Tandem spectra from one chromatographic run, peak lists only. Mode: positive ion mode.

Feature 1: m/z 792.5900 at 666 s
117.1092	14
184.0717	22
236.1494	50
251.1177	20
402.2419	14
405.3303	17
407.3439	15
409.3019	24
442.2853	14
474.3784	54
496.3674	30
498.3690	37
499.3786	20
500.3935	20
510.3034	23
511.3231	15
662.4629	18
704.4999	23
705.5233	40
748.5355	100
749.5341	24
758.5886	45
759.5905	16
774.5888	40
775.5934	15
789.5749	14
790.5775	44
792.5937	96

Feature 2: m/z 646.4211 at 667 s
173.0563	9
187.0748	11
223.0973	10
234.1459	21
241.1049	9
256.1313	14
262.1446	14
274.1441	15
280.1527	11
283.1170	10
284.1217	10
298.1646	9
303.1448	9
320.1501	25
362.1637	15
416.1934	10
472.2689	12
473.2810	10
474.2791	10
534.3008	11
584.3964	12
584.4443	11
586.4471	9
587.4144	12
643.4109	24
644.4130	71
644.5278	13
646.4283	100

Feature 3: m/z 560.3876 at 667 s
105.0663	9
133.0622	25
151.0748	25
161.0612	9
177.0578	12
179.0708	19
181.1240	23
197.0810	46
236.1447	19
238.1309	10
239.0949	11
245.0439	11
250.1917	10
257.0969	15
276.1158	15
277.1524	11
318.1261	8
323.0842	12
369.2339	18
370.2272	9
390.3404	12
391.2079	15
448.2647	29
449.2712	8
481.3538	11
558.3708	29
558.4761	11
560.3935	100

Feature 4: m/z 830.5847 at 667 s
135.1127	9
171.1079	9
180.1156	8
184.0720	20
185.0776	7
185.1334	7
219.1363	7
407.3391	10
463.3858	7
474.3769	20
475.3816	9
498.3839	7
502.3689	7
503.3468	8
555.3162	7
557.1690	8
711.5125	8
743.5150	7
745.5452	9
748.5314	7
749.5389	9
774.5989	7
811.5194	7
826.5920	13
827.5308	9
827.6093	21
828.6082	11
830.5899	100

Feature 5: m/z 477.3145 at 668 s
151.0752	2
153.0538	7
154.0591	2
179.0762	3
217.1940	2
311.2964	4
312.2997	2
365.1889	4
427.3564	4
435.3221	2
445.3756	3
475.1399	2
475.2412	2
475.3619	3
477.3192	100

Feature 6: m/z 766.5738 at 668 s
144.1028	9
153.1264	9
163.1472	9
184.0720	32
236.1501	30
237.1567	10
315.3101	9
331.3300	15
349.3467	14
367.3564	28
368.3582	10
385.3641	16
456.3698	21
474.3791	80
475.3826	22
492.3335	9
500.3935	9
510.3416	12
528.3883	10
628.4765	9
732.5757	31
748.5704	30
749.5721	21
750.5789	15
763.5546	9
764.5656	22
764.6421	11
766.5805	100

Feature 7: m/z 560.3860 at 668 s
95.0841	5
133.0624	11
151.0744	23
177.0500	6
179.0692	31
181.1222	7
193.0809	5
197.0812	20
198.0814	8
236.1451	10
237.1196	5
274.1200	5
336.1487	7
347.0165	6
369.2308	5
391.2094	9
424.3845	8
446.2534	6
447.2572	5
448.2671	12
449.2858	9
451.2293	9
503.3307	9
504.3495	9
557.3984	6
558.3798	24
558.4670	9
560.3917	100

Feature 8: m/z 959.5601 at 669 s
150.1379	3
261.2216	3
288.2070	3
309.2713	4
310.2838	3
335.2546	6
341.1583	3
365.1115	3
439.3484	3
477.3164	5
506.3900	3
507.3624	3
507.4411	5
508.4456	3
509.4523	3
510.4604	4
537.4086	3
563.3412	3
592.4193	3
613.4727	3
681.3444	12
682.3504	8
716.4929	3
798.5411	3
954.6633	3
955.6939	3
956.6312	3
959.5716	100

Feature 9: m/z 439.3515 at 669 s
105.0680	4
107.0863	4
111.0284	5
121.0680	4
121.1005	7
123.0808	4
123.1227	4
135.1149	14
137.1321	8
151.1167	7
177.1560	9
189.1590	5
191.1441	7
205.1912	5
207.1783	5
215.1450	5
221.1313	4
233.1515	6
261.2177	6
285.1863	5
287.2434	6
343.2576	4
375.3633	6
422.3542	5
437.2419	6
437.3335	7
437.3919	5
439.3561	100

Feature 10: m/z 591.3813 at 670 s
135.1175	6
159.1017	6
177.0528	9
183.1150	8
209.0568	6
212.9789	5
223.1692	5
254.1400	7
317.0807	5
317.2060	8
436.3333	6
446.8021	7
456.2284	6
477.2639	5
479.2568	9
480.2659	4
502.6739	6
513.2210	4
545.3698	6
571.3803	7
576.4551	5
588.3141	6
588.3851	4
588.5165	14
589.4402	11
589.5148	12
591.3873	100

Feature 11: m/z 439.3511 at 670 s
94.0725	5
119.0847	6
121.0996	8
123.1141	5
124.0823	6
131.0837	5
133.0997	6
135.1198	6
145.1017	5
147.1128	5
149.0936	13
149.1332	8
157.0978	5
159.1136	6
163.1142	7
163.1456	6
177.1638	11
187.1456	6
189.1630	5
191.1440	5
219.1717	7
233.1498	9
233.1892	7
283.2010	5
287.2353	8
301.2143	5
437.3329	7
439.3562	100

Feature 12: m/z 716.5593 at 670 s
162.1107	4
236.1506	15
446.3083	7
456.3671	10
457.3733	5
474.3771	56
475.3809	16
670.5247	33
671.5302	18
672.5352	4
673.5416	6
684.5393	100
685.5458	41
686.5522	9
714.5498	33
716.5560	9

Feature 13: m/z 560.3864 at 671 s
95.0821	6
133.0628	5
145.0280	4
151.0713	9
153.0887	5
169.0823	9
176.1474	5
177.0532	14
179.0646	9
181.1266	13
185.1303	5
197.0802	11
237.1338	4
257.1010	7
274.1050	10
276.1241	5
279.0933	6
320.1407	5
334.1219	14
335.1275	8
446.2503	13
447.2466	10
448.2755	11
541.3517	4
557.2740	5
558.3762	100
558.4591	6
560.3901	99

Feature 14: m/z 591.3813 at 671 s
157.1049	6
159.1153	6
169.1055	6
196.0591	4
211.1729	4
291.2219	5
325.0716	7
349.1361	4
367.1424	9
479.2565	18
495.7195	6
533.2586	4
534.1547	4
545.4159	6
556.4720	6
588.4150	7
588.5114	7
589.3358	11
589.4117	16
589.5087	10
591.3860	100

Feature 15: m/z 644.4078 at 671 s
146.1053	8
201.1276	9
205.0877	13
207.1332	16
216.1424	9
228.1336	10
234.1460	30
246.1526	10
256.1335	8
262.1471	10
280.1504	23
292.1537	9
320.1532	10
362.1587	12
416.2037	9
445.2672	10
461.7051	8
474.2823	9
477.3162	15
533.2913	11
584.3958	22
586.3969	10
641.3314	9
641.3785	8
641.4532	13
642.4542	10
642.6005	10
644.4123	100

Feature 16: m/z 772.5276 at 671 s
135.1183	14
153.1226	10
163.1471	17
177.1619	13
184.0691	16
195.1721	10
219.2084	13
236.1490	13
331.3389	12
332.3371	12
349.3469	38
367.3560	100
368.3626	28
385.3708	22
386.3695	12
474.3684	12
496.3607	9
498.3836	16
500.3932	12
685.4660	30
686.4661	28
687.4722	15
756.5763	9
758.5875	21
759.5972	11
768.5881	14
770.6127	13
772.5322	46

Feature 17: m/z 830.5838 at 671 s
118.1252	7
144.1073	12
171.1211	8
184.0757	21
236.1488	19
248.1735	6
423.2024	6
474.3746	13
475.3914	9
477.3097	7
478.3201	8
498.3745	6
499.3766	8
502.3436	11
515.3796	6
529.3870	8
537.1639	6
556.5640	7
586.6845	7
688.4790	12
765.6074	6
771.5159	6
773.5721	6
802.5767	8
826.5963	29
827.6105	28
828.5919	12
830.5875	100

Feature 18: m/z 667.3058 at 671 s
285.0373	7
420.2362	5
422.2481	10
452.2223	6
465.2287	10
466.2324	5
467.2336	6
493.2450	6
503.2444	13
504.2493	9
505.2545	5
521.2946	8
522.2953	10
533.2949	6
537.2402	7
549.2851	22
550.2856	7
566.2869	19
567.2914	11
568.2930	6
575.2655	9
576.2664	5
593.2709	15
594.2789	8
649.3029	10
665.4654	5
665.4835	6
667.3147	100

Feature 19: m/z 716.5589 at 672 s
236.1494	25
400.2677	6
428.2984	4
432.2953	6
433.3019	5
446.3083	10
447.3129	6
456.3684	13
474.3785	58
475.3792	19
476.3207	11
477.3318	5
670.5238	31
671.5268	16
673.5441	6
684.5419	100
685.5428	51
686.5470	17
714.5516	55
716.5532	10

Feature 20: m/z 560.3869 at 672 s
151.0721	4
162.1261	8
163.1180	5
173.0960	4
179.0729	6
197.0819	13
208.1381	6
236.1220	4
305.1686	6
334.1313	4
335.1322	5
336.1484	5
369.2247	5
386.2338	4
388.2471	4
389.2439	8
424.3856	7
446.2503	7
447.2582	9
448.2634	5
449.2681	7
557.4197	6
558.3752	100
558.4805	5
560.3922	77

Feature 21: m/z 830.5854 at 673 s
100.0439	7
184.0778	8
185.1334	11
189.1218	7
201.1218	10
236.1529	22
237.1540	8
244.1636	7
381.1909	7
423.2108	7
474.3765	23
475.3775	13
520.3579	9
521.3597	6
528.3868	19
547.3612	7
551.3490	8
560.3894	7
588.3601	8
748.5389	12
749.5401	8
800.5897	8
802.5825	14
826.5977	17
827.6115	28
828.5430	9
828.6260	14
830.5934	100

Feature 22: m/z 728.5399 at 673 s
184.0727	27
236.1506	17
237.1557	9
292.2964	7
305.1517	7
353.3134	7
388.2556	9
393.1349	7
450.3139	13
467.3351	8
468.3302	34
469.3354	14
474.3763	9
478.3533	13
496.3655	35
497.3724	9
535.2791	9
672.4476	11
683.5126	7
708.5744	10
709.5769	7
725.4814	7
725.5051	11
725.5829	8
725.6663	9
726.5046	7
726.5658	12
728.5484	100

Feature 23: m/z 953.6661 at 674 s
303.1746	7
322.7021	8
331.2539	10
460.2745	9
461.3236	6
477.3143	12
500.4011	5
504.3953	5
505.3347	8
537.3013	6
560.3971	10
561.3851	6
577.1993	12
646.4262	8
673.2097	7
681.3443	7
949.5116	5
949.7332	7
950.5441	5
950.7422	12
951.6049	10
951.7540	6
953.6769	100

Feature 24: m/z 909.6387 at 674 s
140.0504	7
184.0769	8
219.1070	8
293.1403	7
333.3131	9
456.3447	8
461.3235	6
477.3210	10
478.3270	9
483.3912	5
550.5100	5
558.3696	7
905.6880	11
906.5962	7
906.6992	8
907.4024	6
907.4856	10
907.6106	10
909.6458	100

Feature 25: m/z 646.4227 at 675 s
146.0116	4
174.1261	5
188.1439	6
190.1583	6
216.1396	5
217.1247	5
232.1427	4
234.1495	6
244.1346	6
262.1436	6
279.1436	6
280.1520	12
281.1565	10
284.1496	6
365.6931	4
414.2646	7
472.2649	5
474.2826	13
475.2928	5
559.2801	5
586.4037	16
590.4113	4
627.4479	5
642.6025	6
643.4476	5
644.4175	25
644.4962	5
646.4306	100

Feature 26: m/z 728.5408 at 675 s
159.1243	6
184.0736	19
236.1516	26
237.1541	9
306.1739	6
386.2884	6
388.2470	9
450.3214	8
468.3321	20
469.3398	19
470.3465	10
478.3605	8
496.3609	34
497.3680	6
507.3462	7
535.2673	6
560.3024	6
592.0923	6
644.3165	7
656.4415	6
682.5164	9
683.5210	6
684.5272	8
709.5789	7
726.4648	6
726.5057	9
726.5790	7
728.5485	100

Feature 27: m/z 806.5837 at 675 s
144.1010	5
184.0724	14
236.1442	4
251.1526	3
330.2159	3
351.1622	3
375.1590	4
393.1356	3
399.2932	3
415.1476	3
456.2216	4
474.3810	5
475.3787	4
478.3408	3
502.3521	4
502.4107	3
520.3677	5
522.3823	4
523.3796	6
656.4965	5
706.0276	3
772.5607	3
774.5501	5
776.5691	6
787.5267	4
788.5665	3
804.5753	27
806.5898	100

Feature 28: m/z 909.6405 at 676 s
264.2625	4
306.3132	6
367.0826	8
423.2661	4
425.3852	7
437.7717	6
452.3743	4
455.3140	5
455.3818	4
459.3349	5
477.3278	12
532.4322	4
568.5261	7
569.5237	10
894.6194	4
905.5515	6
905.6508	5
905.7169	7
906.6246	5
906.6860	10
907.5919	13
909.6478	100

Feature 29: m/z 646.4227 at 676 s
161.1250	5
189.1278	10
216.1354	8
233.1225	5
234.1495	8
262.1449	13
263.1494	8
264.2682	4
280.1575	9
281.1617	5
331.1909	4
362.1490	5
414.2545	7
474.2798	17
475.2845	5
503.2423	5
526.3850	6
527.3890	5
534.3039	5
535.3065	4
559.2712	13
586.4077	13
587.2599	7
587.4094	6
588.4120	5
644.4148	7
644.5284	6
646.4293	100

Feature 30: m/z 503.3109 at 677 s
105.0315	12
137.1363	6
165.0888	5
173.1276	5
177.0177	71
178.0213	9
195.0299	16
219.1000	15
220.1003	5
255.0657	100
256.0685	21
257.0724	6
275.2404	8
311.1293	76
312.1310	15
313.1327	5
343.2295	10
367.1869	18
379.1896	71
380.1933	15
435.2550	35
436.2552	13
447.2498	14
448.2597	11
461.3384	5
485.3055	10
486.3156	7
503.3155	53

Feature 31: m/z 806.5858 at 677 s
162.1136	6
184.0741	11
236.1519	5
237.1664	4
274.1643	4
295.1358	3
365.1456	4
412.2190	3
414.2485	3
421.2565	3
437.2268	3
474.3811	8
477.3147	4
478.3340	6
498.3821	5
520.3668	10
522.3740	10
546.1816	4
561.5157	3
656.5106	3
774.5550	4
775.5626	4
776.5569	4
777.5685	4
803.5035	6
804.1847	5
804.5784	22
806.5910	100

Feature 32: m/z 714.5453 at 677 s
144.1012	6
191.1403	4
236.1504	31
237.1555	4
400.2669	5
428.2922	4
433.3011	4
444.2886	4
445.3024	5
446.3154	12
456.3651	16
474.3791	64
475.3795	28
476.3182	12
502.4087	6
554.5189	4
561.3838	4
670.5200	19
671.5239	13
672.5293	5
682.5339	7
684.5404	100
685.5431	35
686.5453	19
711.4764	5
712.3729	4
712.6036	20
714.5530	62

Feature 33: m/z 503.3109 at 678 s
105.0308	10
137.1341	11
147.1161	7
177.0175	61
178.0230	10
195.0281	17
219.1053	8
225.1288	9
255.0645	100
256.0640	33
275.2307	17
298.3115	7
311.1279	76
312.1319	23
323.1248	10
343.2274	20
344.2306	14
367.1895	10
379.1912	57
380.1955	18
391.1844	7
408.1947	8
435.2494	24
436.2536	8
447.2556	8
501.3509	14
501.3872	7
503.3127	33

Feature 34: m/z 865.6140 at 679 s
137.1326	3
153.0564	3
203.1463	4
263.1997	4
415.3591	4
429.2800	5
474.3495	7
475.3729	4
477.3142	14
478.3217	5
480.3567	3
510.4886	4
539.2719	8
540.2594	3
541.1715	3
560.4503	5
735.3315	4
814.5920	5
831.3954	3
832.4067	5
861.6495	5
862.4964	5
862.5552	4
862.6343	5
863.5852	12
865.6193	100

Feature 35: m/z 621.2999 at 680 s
177.0559	2
447.2120	2
459.2169	2
460.2224	5
461.2361	7
462.2430	2
473.2304	4
474.2382	2
487.2505	2
488.2468	2
532.2419	3
533.2531	3
547.2656	6
549.2851	5
550.2872	4
551.2897	2
552.3001	3
560.2745	2
561.2842	21
562.2879	10
563.2931	3
576.2657	2
593.2753	4
594.2836	2
603.5310	2
619.2919	14
619.4523	2
621.3066	100

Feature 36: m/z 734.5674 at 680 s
143.0722	9
170.0879	8
178.0767	9
184.0733	41
195.0991	19
199.2147	8
236.1514	34
252.2680	18
270.2740	20
279.1550	9
281.1450	8
474.3760	14
477.3185	9
499.3743	8
500.3850	17
513.3878	9
536.5004	18
554.5132	32
555.5161	21
556.5212	14
572.5219	100
573.5275	26
574.5342	12
671.4481	8
730.5557	13
731.5747	16
732.4786	13
732.5529	24

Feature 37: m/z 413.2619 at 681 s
111.1205	1
119.1194	2
121.0656	3
135.0816	1
135.1197	2
135.9208	1
145.1021	3
147.0756	2
157.1044	3
161.0908	1
161.1319	1
177.1269	2
192.1478	2
201.1304	1
215.1837	1
237.1588	1
239.1788	1
253.1895	1
301.1373	4
302.1503	2
355.3536	2
393.3719	2
394.4018	4
395.3681	2
395.4154	1
397.3414	3
410.3673	2
413.2663	100

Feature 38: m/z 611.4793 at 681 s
105.0698	4
119.0890	4
131.0837	4
135.1151	4
144.0928	4
147.1166	4
157.0972	5
161.0946	4
169.0253	3
171.1210	4
175.1483	5
179.1391	4
189.1984	4
203.1786	4
225.1656	4
238.1750	3
287.2336	4
309.2434	10
311.2510	6
314.0292	4
334.2649	3
389.2841	3
413.2692	4
534.1578	4
585.8848	3
595.4861	3
607.1548	3
611.4852	100

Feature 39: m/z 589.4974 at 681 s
95.0842	12
97.1015	9
109.1004	13
111.1165	9
123.1165	12
125.1314	10
137.1305	10
139.1463	16
151.1469	7
167.1804	9
221.2296	7
263.2771	5
277.2849	6
279.3021	6
305.3170	7
333.3449	6
403.4308	69
404.4330	24
421.4402	100
422.4406	35
439.4495	55
440.4527	24
441.4598	7
457.4614	45
458.4647	20
459.4749	7
573.4970	6
587.4018	6

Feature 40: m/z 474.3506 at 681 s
153.0521	4
154.0621	4
171.0634	7
249.0703	4
252.1241	4
305.1298	5
361.2072	3
368.9976	5
375.2704	5
415.2673	3
417.2581	6
431.3780	3
471.3444	5
474.3550	100

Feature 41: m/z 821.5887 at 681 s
130.0860	3
184.0732	7
189.1655	3
203.1024	3
236.1520	6
282.2719	3
305.2117	4
413.2665	3
449.2727	4
474.3745	9
500.3983	10
501.3839	4
540.3618	4
588.3762	3
672.4913	3
750.5433	4
775.6030	4
776.5643	5
777.5718	5
794.5870	3
800.6147	4
806.6501	3
808.5458	3
817.5590	4
817.6198	3
818.5930	5
819.5397	6
821.5945	100

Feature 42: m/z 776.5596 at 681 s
144.1023	8
162.1117	11
184.0733	15
197.1345	5
236.1463	18
287.2368	8
309.2389	13
311.2435	6
413.2655	7
457.3694	5
472.3612	8
474.3782	25
476.3356	7
478.3633	7
498.3734	16
500.3911	9
501.3926	6
514.3652	7
538.3391	6
539.3409	8
540.3596	10
613.4824	6
722.5043	7
756.5771	5
758.5894	9
773.6060	7
774.5839	23
776.5684	100

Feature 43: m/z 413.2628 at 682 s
95.0834	2
97.1058	2
107.0494	2
119.1020	1
123.1125	1
135.1151	1
145.0997	2
149.1319	1
157.0980	1
162.0528	1
163.1119	1
173.1242	1
175.1169	1
184.1336	1
189.1660	1
229.1595	1
267.0128	1
301.1419	4
302.1404	1
375.3538	1
375.3965	1
379.3412	1
393.3798	2
394.4035	2
397.3436	1
411.3133	1
413.2672	100

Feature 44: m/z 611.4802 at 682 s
141.0698	3
145.1011	2
157.0992	3
177.1307	3
183.1159	2
187.1502	4
193.1930	2
199.1440	4
201.1687	2
241.1849	4
267.2097	2
287.2376	9
291.2365	3
299.2555	2
309.2427	5
312.3337	2
361.2718	4
368.3600	3
438.3627	3
492.3224	2
592.5519	3
595.4764	3
608.4159	4
609.4059	4
611.4847	100

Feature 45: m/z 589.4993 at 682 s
95.0868	7
97.1020	18
109.1003	25
111.1144	11
123.1143	12
125.1343	10
137.1327	13
151.1473	10
165.1629	7
167.1787	8
181.1942	15
193.1976	7
223.2398	9
249.2556	7
263.2701	12
277.2839	7
319.3332	9
321.3495	11
403.4294	100
404.4323	15
421.4401	95
422.4430	44
423.4437	14
439.4492	51
440.4518	20
441.4552	12
457.4617	37
458.4625	14

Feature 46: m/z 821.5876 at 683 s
105.0341	6
184.0703	8
236.1535	5
412.3440	7
429.2321	6
429.2633	6
430.2508	5
433.3651	4
472.3585	6
473.3481	9
474.3766	8
501.4063	5
512.3240	11
723.5870	4
776.5695	9
777.5558	6
778.5609	6
800.6104	4
802.6083	4
817.5991	12
818.6062	13
819.3908	5
819.5440	15
819.5925	8
821.5953	100

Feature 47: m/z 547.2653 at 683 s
109.1020	7
145.1012	10
161.1334	10
171.1193	6
173.1311	6
175.1457	18
177.1651	8
197.1371	6
199.1517	6
211.1553	11
373.2237	8
379.2184	7
447.1778	8
460.2663	8
473.2010	17
475.2145	11
476.2197	20
477.2357	14
487.2438	16
488.2218	12
489.2292	15
504.2464	11
505.2786	8
517.2510	8
533.2777	14
544.3434	7
545.3793	9
547.2688	100

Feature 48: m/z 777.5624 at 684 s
162.1148	3
184.0718	6
236.1488	16
285.2212	4
301.1403	4
356.1193	4
391.2813	24
392.2838	6
393.2937	10
413.2652	29
414.2705	4
454.3493	4
474.3826	16
475.3849	5
480.3574	3
500.3804	7
501.3951	4
513.3572	3
538.3334	7
539.3440	4
613.4908	4
677.5463	3
691.4604	4
774.4983	3
774.5904	16
775.5225	9
775.5828	8
777.5695	100

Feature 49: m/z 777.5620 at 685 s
137.0570	4
184.0741	12
189.0158	3
236.1488	13
279.1553	5
301.1399	11
391.2829	74
392.2840	17
393.2916	5
413.2660	79
414.2689	13
474.3775	9
498.3814	3
499.3992	3
500.3900	8
512.3365	3
538.3343	3
597.4614	5
758.5289	4
758.6030	5
759.6017	4
774.5799	5
775.5892	8
777.5688	100

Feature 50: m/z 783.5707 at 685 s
184.0719	12
301.1407	9
391.2821	70
392.2825	26
393.1313	20
393.2941	13
394.1318	4
413.2661	100
414.2683	44
415.2741	9
781.5831	5

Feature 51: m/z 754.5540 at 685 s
144.1032	6
184.0728	7
236.1484	44
237.1486	10
313.2708	4
389.2721	5
391.2808	22
392.2790	5
456.3811	5
472.3635	6
474.3789	6
475.3829	9
476.3358	5
478.3488	10
494.3466	33
495.3511	12
496.3667	36
497.3619	15
732.5859	9
733.5786	7
734.5829	10
735.5211	5
735.5941	5
750.5805	13
751.5793	13
752.5456	5
752.5983	5
754.5626	100

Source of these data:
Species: Cyanobacteria
MS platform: maXis
Preparation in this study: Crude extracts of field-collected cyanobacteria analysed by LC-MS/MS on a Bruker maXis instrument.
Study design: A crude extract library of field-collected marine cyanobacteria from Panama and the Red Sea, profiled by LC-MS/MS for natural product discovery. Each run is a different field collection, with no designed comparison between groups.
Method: maXis LC-MS/MS
Material: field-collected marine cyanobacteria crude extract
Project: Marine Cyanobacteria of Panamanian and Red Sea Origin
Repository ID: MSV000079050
